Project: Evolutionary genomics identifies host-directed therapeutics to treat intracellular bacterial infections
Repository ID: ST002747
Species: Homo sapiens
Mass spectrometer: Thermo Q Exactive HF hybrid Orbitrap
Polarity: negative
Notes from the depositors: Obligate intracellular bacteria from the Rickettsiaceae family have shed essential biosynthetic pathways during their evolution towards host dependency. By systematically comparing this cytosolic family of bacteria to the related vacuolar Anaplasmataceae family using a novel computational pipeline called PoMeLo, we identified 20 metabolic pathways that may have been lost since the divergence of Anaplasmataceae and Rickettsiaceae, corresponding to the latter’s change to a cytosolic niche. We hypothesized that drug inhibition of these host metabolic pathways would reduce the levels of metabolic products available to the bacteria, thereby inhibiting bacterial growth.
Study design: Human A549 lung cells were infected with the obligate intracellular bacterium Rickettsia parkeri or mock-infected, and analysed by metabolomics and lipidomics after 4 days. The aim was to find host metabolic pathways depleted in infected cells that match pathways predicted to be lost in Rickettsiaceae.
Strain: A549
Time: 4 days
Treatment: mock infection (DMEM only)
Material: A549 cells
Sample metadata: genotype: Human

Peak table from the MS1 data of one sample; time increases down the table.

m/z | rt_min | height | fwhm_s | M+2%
194.900 | 9.30 | 8.6e5 | 2 | -
142.972 | 9.30 | 1.7e5 | 7 | -
97.029 | 9.30 | 1.4e5 | 5 | -
194.894 | 9.31 | 1.3e6 | 2 | -
294.871 | 9.31 | 6.6e5 | 10 | -
87.009 | 9.31 | 4.2e5 | 93 | -
91.019 | 9.31 | 3.0e5 | 12 | -
97.239 | 9.31 | 2.7e5 | 2 | -
523.999 | 9.31 | 1.6e5 | 8 | -
80.975 | 9.32 | 3.4e5 | 28 | -
362.929 | 9.32 | 1.9e5 | 10 | -
608.836 | 9.32 | 2.5e5 | 14 | -
232.094 | 9.33 | 1.3e5 | 3 | -
82.972 | 9.34 | 2.0e5 | 6 | -
348.843 | 9.34 | 1.2e5 | 4 | -
142.944 | 9.34 | 1.1e5 | 3 | -
236.077 | 9.34 | 2.4e5 | 2 | -
261.073 | 9.35 | 4.9e5 | 3 | -
406.075 | 9.35 | 1.7e5 | 6 | -
334.055 | 9.35 | 1.5e5 | 2 | -
329.021 | 9.36 | 1.2e6 | 7 | -
164.957 | 9.36 | 8.6e5 | 20 | -
242.900 | 9.36 | 3.0e5 | 17 | -
152.904 | 9.36 | 1.9e5 | 5 | -
198.918 | 9.36 | 1.7e5 | 7 | -
436.965 | 9.36 | 1.4e5 | 4 | -
426.998 | 9.36 | 5.4e5 | 6 | -
253.050 | 9.36 | 3.9e5 | 2 | -
342.144 | 9.36 | 3.8e5 | 2 | -
176.981 | 9.36 | 3.4e5 | 4 | -
293.018 | 9.36 | 3.3e5 | 4 | -
524.975 | 9.36 | 1.2e5 | 6 | -
244.167 | 9.37 | 1.2e6 | 3 | -
176.895 | 9.37 | 3.7e5 | 7 | -
308.099 | 9.37 | 2.2e5 | 10 | -
410.564 | 9.37 | 1.6e5 | 2 | -
198.895 | 9.37 | 1.4e5 | 13 | -
144.979 | 9.37 | 1.2e5 | 8 | -
247.093 | 9.38 | 1.2e6 | 2 | -
196.894 | 9.38 | 9.0e5 | 18 | -
307.115 | 9.38 | 5.0e5 | 2 | -
345.070 | 9.38 | 3.6e5 | 3 | -
405.092 | 9.38 | 2.8e5 | 2 | -
219.062 | 9.38 | 2.5e5 | 2 | -
128.035 | 9.38 | 2.3e5 | 11 | -
642.165 | 9.38 | 1.5e5 | 2 | -
296.871 | 9.38 | 1.4e5 | 3 | -
203.067 | 9.40 | 1.2e5 | 2 | -
275.089 | 9.41 | 6.7e5 | 3 | -
373.065 | 9.41 | 2.1e5 | 3 | -
270.157 | 9.41 | 1.9e5 | 3 | -
331.055 | 9.41 | 1.4e5 | 3 | -
300.049 | 9.41 | 1.3e6 | 5 | -
194.995 | 9.41 | 8.4e5 | 5 | -
398.026 | 9.41 | 6.7e5 | 5 | -
233.078 | 9.41 | 4.5e5 | 3 | -
249.146 | 9.41 | 2.6e5 | 3 | -
121.029 | 9.41 | 2.0e5 | 7 | -
496.003 | 9.41 | 1.8e5 | 5 | -
232.094 | 9.41 | 1.5e5 | 3 | -
291.943 | 9.41 | 1.2e5 | 3 | -
304.115 | 9.42 | 6.0e5 | 3 | -
402.092 | 9.42 | 2.2e5 | 2 | -
301.117 | 9.42 | 1.2e5 | 2 | -
191.067 | 9.43 | 9.3e5 | 3 | -
252.039 | 9.43 | 8.2e5 | 3 | -
289.044 | 9.43 | 1.6e5 | 3 | -
188.068 | 9.43 | 1.3e5 | 2 | -
194.933 | 9.45 | 1.1e5 | 3 | -
280.104 | 9.46 | 1.1e6 | 2 | -
378.081 | 9.46 | 5.8e5 | 2 | -
154.975 | 9.46 | 4.7e5 | 5 | -
252.952 | 9.46 | 2.3e5 | 4 | -
218.078 | 9.46 | 1.3e5 | 2 | -
231.027 | 9.46 | 1.2e5 | 3 | -
350.929 | 9.46 | 1.2e5 | 3 | -
136.863 | 9.47 | 9.1e5 | 13 | -
138.860 | 9.47 | 1.7e5 | 11 | -
176.981 | 9.47 | 1.3e5 | 3 | -
359.050 | 9.47 | 1.0e5 | 3 | -
287.029 | 9.48 | 3.7e5 | 3 | -
261.073 | 9.48 | 2.9e5 | 3 | -
474.079 | 9.48 | 2.3e5 | 3 | -
271.081 | 9.49 | 1.1e6 | 3 | -
171.041 | 9.49 | 7.1e5 | 3 | -
131.082 | 9.49 | 6.5e5 | 3 | -
278.125 | 9.49 | 6.1e5 | 3 | -
179.142 | 9.49 | 5.7e5 | 3 | -
189.052 | 9.49 | 4.6e5 | 3 | -
369.058 | 9.49 | 3.9e5 | 3 | -
565.012 | 9.49 | 3.8e5 | 3 | -
138.126 | 9.49 | 3.2e5 | 2 | -
376.102 | 9.49 | 2.2e5 | 3 | -
572.056 | 9.49 | 1.7e5 | 2 | -
662.990 | 9.49 | 1.5e5 | 3 | -
174.101 | 9.49 | 1.4e5 | 2 | -
467.035 | 9.50 | 5.0e5 | 3 | -
219.110 | 9.50 | 1.3e5 | 2 | -
260.089 | 9.51 | 1.4e5 | 4 | -
194.899 | 9.52 | 2.3e5 | 8 | -
670.059 | 9.52 | 2.0e5 | 3 | -
170.991 | 9.52 | 1.1e5 | 14 | -
242.151 | 9.53 | 3.8e5 | 7 | -
218.078 | 9.53 | 2.2e5 | 2 | -
768.035 | 9.53 | 1.2e5 | 3 | -
436.966 | 9.53 | 7.3e5 | 2 | -
534.943 | 9.53 | 2.4e5 | 2 | -
237.897 | 9.53 | 1.7e5 | 13 | -
138.985 | 9.53 | 1.5e5 | 23 | -
93.008 | 9.54 | 1.7e5 | 42 | -
418.039 | 9.54 | 1.0e5 | 10 | -
468.992 | 9.55 | 1.1e6 | 3 | -
566.969 | 9.55 | 3.5e5 | 3 | -
515.058 | 9.55 | 1.6e5 | 2 | -
96.987 | 9.57 | 9.1e5 | 2 | -
272.054 | 9.57 | 5.1e5 | 3 | -
68.260 | 9.57 | 3.8e5 | 3 | -
68.261 | 9.57 | 2.9e5 | 3 | -
645.061 | 9.57 | 2.2e5 | 3 | -
211.084 | 9.57 | 2.2e5 | 3 | -
392.997 | 9.57 | 1.2e5 | 3 | -
291.028 | 9.57 | 1.2e5 | 3 | -
620.889 | 9.57 | 1.0e5 | 3 | -
89.024 | 9.57 | 1.4e6 | 2 | -
322.044 | 9.57 | 8.9e5 | 5 | -
533.068 | 9.57 | 6.5e5 | 3 | -
187.942 | 9.57 | 5.8e5 | 15 | -
441.021 | 9.57 | 5.4e5 | 3 | -
274.104 | 9.57 | 2.8e5 | 3 | -
445.151 | 9.57 | 2.0e5 | 3 | -
341.025 | 9.57 | 1.4e5 | 3 | -
426.162 | 9.57 | 1.4e5 | 3 | -
372.963 | 9.57 | 1.3e5 | 3 | -
429.020 | 9.57 | 1.2e5 | 3 | -
133.014 | 9.58 | 1.4e6 | 16 | -
420.022 | 9.58 | 2.0e5 | 5 | -
145.098 | 9.58 | 1.9e5 | 3 | -
96.976 | 9.58 | 1.6e5 | 5 | -
191.024 | 9.58 | 1.5e5 | 3 | -
432.576 | 9.58 | 1.4e5 | 7 | -
205.035 | 9.58 | 1.1e5 | 12 | -
96.951 | 9.59 | 7.3e5 | 2 | -
663.049 | 9.59 | 1.9e5 | 2 | -
334.126 | 9.59 | 1.6e5 | 2 | -
403.556 | 9.59 | 1.6e5 | 8 | -
96.987 | 9.59 | 8.8e5 | 2 | -
185.989 | 9.59 | 3.1e5 | 6 | -
225.099 | 9.60 | 3.0e5 | 3 | -
247.057 | 9.61 | 9.3e5 | 3 | -
370.979 | 9.61 | 8.9e5 | 5 | -
91.020 | 9.61 | 2.2e5 | 5 | -
377.013 | 9.61 | 1.7e5 | 8 | -
229.046 | 9.61 | 1.4e5 | 3 | -
364.082 | 9.61 | 1.1e5 | 2 | -
380.940 | 9.62 | 4.1e5 | 4 | -
352.968 | 9.62 | 2.8e5 | 4 | -
345.034 | 9.62 | 2.4e5 | 3 | -
290.099 | 9.62 | 1.5e5 | 3 | -
254.991 | 9.62 | 3.0e5 | 3 | -
440.984 | 9.62 | 1.7e5 | 3 | -
186.990 | 9.62 | 1.3e5 | 8 | -
664.118 | 9.63 | 9.4e5 | 3 | 6
435.119 | 9.63 | 5.2e5 | 2 | -
244.141 | 9.63 | 3.6e5 | 3 | -
356.015 | 9.63 | 1.6e5 | 2 | -
233.936 | 9.63 | 1.1e5 | 13 | -
754.361 | 9.64 | 3.8e5 | 3 | -
266.088 | 9.64 | 1.7e5 | 2 | -
171.006 | 9.64 | 1.1e5 | 3 | -
552.953 | 9.64 | 2.3e5 | 5 | -
518.068 | 9.64 | 1.4e5 | 2 | -
442.088 | 9.65 | 1.8e5 | 4 | -
540.066 | 9.65 | 1.1e5 | 5 | -
617.030 | 9.66 | 7.3e5 | 3 | 5
64.756 | 9.66 | 4.3e5 | 4 | -
358.947 | 9.66 | 3.3e5 | 5 | -
64.757 | 9.66 | 3.3e5 | 4 | -
779.083 | 9.66 | 2.9e5 | 2 | -
639.011 | 9.66 | 1.2e5 | 4 | -
327.010 | 9.66 | 3.1e5 | 5 | -
437.061 | 9.66 | 2.3e5 | 2 | -
715.007 | 9.66 | 1.2e5 | 3 | -
451.050 | 9.66 | 1.2e5 | 4 | -
427.005 | 9.67 | 2.1e5 | 4 | -
68.996 | 9.67 | 1.3e5 | 148 | -
378.981 | 9.68 | 2.1e5 | 5 | -
216.135 | 9.69 | 8.7e5 | 3 | -
232.931 | 9.69 | 5.4e5 | 15 | -
229.937 | 9.69 | 3.4e5 | 15 | -
348.001 | 9.69 | 1.9e5 | 2 | -
288.987 | 9.69 | 1.8e5 | 6 | -
606.873 | 9.69 | 1.7e5 | 6 | -
476.958 | 9.69 | 1.6e5 | 6 | -
318.094 | 9.69 | 1.4e5 | 3 | -
456.924 | 9.69 | 1.4e5 | 4 | -
96.988 | 9.69 | 5.3e5 | 4 | -
382.551 | 9.69 | 3.8e5 | 7 | -
289.033 | 9.69 | 2.1e5 | 6 | -
343.091 | 9.70 | 4.1e5 | 3 | -
274.152 | 9.70 | 2.2e5 | 3 | -
233.930 | 9.70 | 1.5e5 | 14 | -
96.951 | 9.71 | 4.7e5 | 4 | -
308.006 | 9.72 | 1.9e5 | 10 | -
246.073 | 9.72 | 1.6e5 | 3 | -
444.820 | 9.72 | 1.6e5 | 4 | -
394.059 | 9.72 | 1.4e5 | 3 | -
314.906 | 9.72 | 1.3e5 | 4 | -
355.088 | 9.73 | 3.2e5 | 3 | -
191.070 | 9.73 | 1.7e5 | 3 | -
405.982 | 9.73 | 1.5e5 | 3 | -
453.065 | 9.73 | 1.1e5 | 2 | -
632.205 | 9.74 | 5.3e5 | 3 | 8
730.182 | 9.74 | 1.4e5 | 3 | -
320.110 | 9.74 | 1.2e5 | 2 | -
210.029 | 9.74 | 1.4e6 | 10 | -
126.905 | 9.74 | 7.9e5 | 37 | -
246.146 | 9.74 | 4.0e5 | 3 | -
230.126 | 9.74 | 2.6e5 | 6 | -
320.062 | 9.74 | 2.5e5 | 12 | -
195.051 | 9.74 | 1.8e5 | 11 | -
218.067 | 9.75 | 2.8e5 | 5 | -
282.121 | 9.75 | 2.8e5 | 3 | -
858.056 | 9.75 | 2.5e5 | 4 | -
540.054 | 9.76 | 1.3e6 | 2 | 3
662.604 | 9.76 | 3.7e5 | 2 | -
711.091 | 9.76 | 3.2e5 | 3 | -
73.568 | 9.76 | 2.7e5 | 2 | -
398.130 | 9.76 | 2.2e5 | 3 | -
73.569 | 9.76 | 1.8e5 | 2 | -
708.108 | 9.76 | 1.5e5 | 2 | -
430.206 | 9.76 | 1.3e5 | 3 | -
209.030 | 9.76 | 1.2e5 | 9 | -
165.526 | 9.76 | 1.0e5 | 2 | -
730.090 | 9.76 | 1.0e5 | 4 | -
96.973 | 9.76 | 1.5e5 | 17 | -
391.147 | 9.76 | 1.5e5 | 2 | -
96.974 | 9.77 | 1.4e5 | 4 | -
89.025 | 9.78 | 1.1e6 | 2 | -
134.047 | 9.78 | 7.2e5 | 5 | -
302.147 | 9.78 | 2.5e5 | 4 | -
283.105 | 9.79 | 1.3e5 | 5 | -
406.076 | 9.79 | 1.2e5 | 10 | -
300.097 | 9.80 | 2.3e5 | 3 | -
275.125 | 9.80 | 2.0e5 | 2 | -
241.094 | 9.80 | 1.9e5 | 3 | -
134.865 | 9.82 | 8.1e5 | 4 | -
454.977 | 9.82 | 3.5e5 | 5 | -
159.965 | 9.82 | 1.0e5 | 7 | -
274.141 | 9.82 | 1.3e6 | 3 | -
132.868 | 9.82 | 1.1e6 | 4 | -
136.863 | 9.82 | 3.0e5 | 4 | -
91.019 | 9.82 | 2.3e5 | 4 | -
229.937 | 9.82 | 2.1e5 | 6 | -
372.118 | 9.82 | 2.1e5 | 3 | -
713.846 | 9.83 | 1.7e5 | 2 | -
431.036 | 9.84 | 3.3e5 | 2 | -
519.052 | 9.84 | 3.0e5 | 4 | -
260.136 | 9.84 | 1.6e5 | 5 | -
273.157 | 9.84 | 1.6e5 | 3 | -
314.905 | 9.84 | 1.5e5 | 6 | -
444.820 | 9.84 | 1.3e5 | 6 | -
388.945 | 9.84 | 1.3e5 | 4 | -
233.930 | 9.84 | 1.2e5 | 6 | -
593.089 | 9.84 | 1.2e5 | 2 | -
290.968 | 9.85 | 5.6e5 | 3 | -
111.009 | 9.85 | 4.7e5 | 15 | 8
308.099 | 9.85 | 2.2e5 | 10 | -
533.106 | 9.85 | 1.2e5 | 3 | -
191.070 | 9.85 | 1.5e5 | 5 | -
656.042 | 9.85 | 1.3e5 | 3 | -
319.037 | 9.86 | 3.3e5 | 2 | -
90.988 | 9.86 | 2.7e5 | 7 | -
190.972 | 9.86 | 1.8e5 | 7 | -
191.028 | 9.86 | 1.0e5 | 10 | -
232.130 | 9.87 | 7.8e5 | 2 | -
354.061 | 9.87 | 3.5e5 | 2 | -
114.933 | 9.87 | 3.4e5 | 3 | -
560.080 | 9.87 | 1.7e5 | 2 | -
298.930 | 9.87 | 1.6e5 | 3 | -
346.843 | 9.87 | 1.4e5 | 7 | -
210.914 | 9.87 | 1.2e5 | 3 | -
330.107 | 9.87 | 1.2e5 | 2 | -
752.247 | 9.87 | 1.0e5 | 2 | -
91.020 | 9.88 | 2.7e5 | 7 | -
192.929 | 9.88 | 2.1e5 | 113 | -
259.141 | 9.88 | 1.1e5 | 5 | -
613.140 | 9.89 | 6.2e5 | 3 | -
621.038 | 9.89 | 3.8e5 | 2 | -
288.131 | 9.89 | 1.9e5 | 4 | -
269.089 | 9.89 | 1.7e5 | 3 | -
704.052 | 9.89 | 4.6e5 | 4 | -
151.519 | 9.90 | 5.0e5 | 3 | -
445.053 | 9.90 | 1.2e5 | 3 | -
67.344 | 9.91 | 8.4e5 | 3 | -
248.078 | 9.91 | 5.8e5 | 3 | -
628.057 | 9.91 | 3.9e5 | 4 | -
151.523 | 9.91 | 3.9e5 | 3 | -
633.035 | 9.91 | 3.5e5 | 3 | -
260.125 | 9.91 | 3.3e5 | 7 | -
67.454 | 9.91 | 2.4e5 | 3 | -
151.770 | 9.91 | 1.0e5 | 3 | -
239.017 | 9.91 | 2.3e5 | 3 | -
706.000 | 9.91 | 2.1e5 | 4 | 23
378.482 | 9.91 | 1.5e5 | 5 | -
202.072 | 9.91 | 1.3e5 | 4 | -
633.536 | 9.91 | 1.2e5 | 3 | -
289.115 | 9.92 | 1.2e5 | 3 | -
427.470 | 9.94 | 1.7e5 | 5 | -
726.035 | 9.94 | 1.1e5 | 5 | -
282.962 | 9.95 | 4.8e5 | 3 | -
292.923 | 9.95 | 3.0e5 | 3 | -
370.979 | 9.95 | 2.6e5 | 3 | -
216.928 | 9.95 | 1.6e5 | 3 | -
294.871 | 9.95 | 1.6e5 | 3 | -
320.062 | 9.95 | 1.5e5 | 3 | -
346.843 | 9.95 | 1.2e5 | 2 | -
237.897 | 9.95 | 1.2e5 | 2 | -
314.905 | 9.95 | 1.1e5 | 2 | -
78.959 | 9.96 | 1.3e6 | 4 | -
338.066 | 9.96 | 1.1e6 | 2 | -
192.023 | 9.96 | 7.0e5 | 9 | -
111.009 | 9.96 | 3.5e5 | 8 | -
356.989 | 9.97 | 2.1e5 | 4 | -
190.971 | 9.97 | 1.3e5 | 6 | -
132.868 | 9.98 | 1.3e6 | 5 | -
134.865 | 9.98 | 9.0e5 | 5 | -
126.905 | 9.98 | 8.8e5 | 14 | -
288.987 | 9.98 | 5.3e5 | 3 | -
196.931 | 9.98 | 5.0e5 | 2 | -
216.909 | 9.98 | 4.5e5 | 2 | -
187.942 | 9.98 | 4.3e5 | 6 | -
196.885 | 9.98 | 3.9e5 | 2 | -
195.927 | 9.98 | 3.5e5 | 2 | -
97.959 | 9.98 | 3.4e5 | 3 | -
136.863 | 9.98 | 3.4e5 | 6 | -
232.931 | 9.98 | 3.2e5 | 7 | -
176.917 | 9.98 | 2.7e5 | 2 | -
345.007 | 9.98 | 2.7e5 | 4 | -
319.162 | 9.98 | 2.0e5 | 3 | -
229.937 | 9.98 | 1.7e5 | 6 | -
449.153 | 9.98 | 1.7e5 | 3 | -
216.919 | 9.98 | 1.6e5 | 4 | -
266.958 | 9.98 | 1.4e5 | 3 | -
633.006 | 9.98 | 1.2e5 | 2 | -
164.947 | 9.98 | 1.1e5 | 3 | -
237.888 | 9.98 | 5.0e5 | 3 | -
264.942 | 9.98 | 4.0e5 | 3 | -
294.862 | 9.98 | 1.2e5 | 2 | -
314.896 | 9.99 | 1.1e5 | 4 | -
78.959 | 10.01 | 1.2e6 | 7 | -
146.923 | 10.01 | 1.3e5 | 107 | -
61.988 | 10.01 | 4.6e5 | 8 | -
292.923 | 10.01 | 2.2e5 | 3 | -
377.013 | 10.01 | 1.2e5 | 8 | -
296.038 | 10.03 | 6.4e5 | 3 | 13
370.979 | 10.03 | 3.3e5 | 3 | -
91.020 | 10.03 | 2.3e5 | 3 | -
191.070 | 10.03 | 1.3e5 | 3 | -
190.974 | 10.03 | 1.1e5 | 4 | -
716.945 | 10.03 | 1.0e5 | 3 | -
78.959 | 10.03 | 9.6e5 | 1 | -
685.006 | 10.03 | 1.5e5 | 2 | -
751.041 | 10.03 | 1.0e5 | 3 | -
62.784 | 10.04 | 1.0e6 | 3 | -
62.785 | 10.04 | 5.4e5 | 3 | -
141.262 | 10.04 | 3.7e5 | 3 | -
663.024 | 10.04 | 3.4e5 | 3 | -
664.973 | 10.04 | 2.7e5 | 3 | 14
141.266 | 10.04 | 2.6e5 | 3 | -
592.008 | 10.04 | 2.3e5 | 3 | -
62.895 | 10.04 | 1.4e5 | 3 | -
621.038 | 10.05 | 6.2e5 | 2 | -
587.030 | 10.05 | 3.5e5 | 4 | -
323.146 | 10.06 | 1.4e6 | 3 | 2
576.033 | 10.06 | 2.3e5 | 3 | -
633.023 | 10.07 | 5.3e5 | 3 | 16
273.002 | 10.07 | 4.7e5 | 3 | -
96.987 | 10.07 | 2.3e5 | 3 | -
357.000 | 10.07 | 1.5e5 | 4 | -
684.995 | 10.07 | 1.4e5 | 2 | -
625.022 | 10.07 | 1.2e5 | 3 | -
90.987 | 10.08 | 2.6e5 | 4 | -
96.952 | 10.08 | 2.5e5 | 4 | -
111.020 | 10.08 | 2.1e5 | 16 | -
158.971 | 10.08 | 1.3e5 | 3 | -
91.000 | 10.08 | 1.1e5 | 4 | -
122.025 | 10.08 | 1.0e5 | 28 | -
61.988 | 10.08 | 5.9e5 | 3 | -
536.069 | 10.08 | 1.1e5 | 3 | -
114.989 | 10.09 | 6.5e5 | 3 | -
78.959 | 10.10 | 9.2e5 | 2 | -
588.075 | 10.10 | 7.1e5 | 3 | 5
447.049 | 10.11 | 2.0e5 | 3 | 23
523.058 | 10.11 | 1.8e5 | 3 | -
210.950 | 10.12 | 1.0e6 | 6 | 14
272.959 | 10.12 | 9.8e5 | 3 | 25
226.966 | 10.12 | 1.9e5 | 10 | 16
278.925 | 10.12 | 1.8e5 | 4 | 24
148.950 | 10.12 | 1.3e5 | 9 | -
192.939 | 10.12 | 1.3e5 | 6 | -
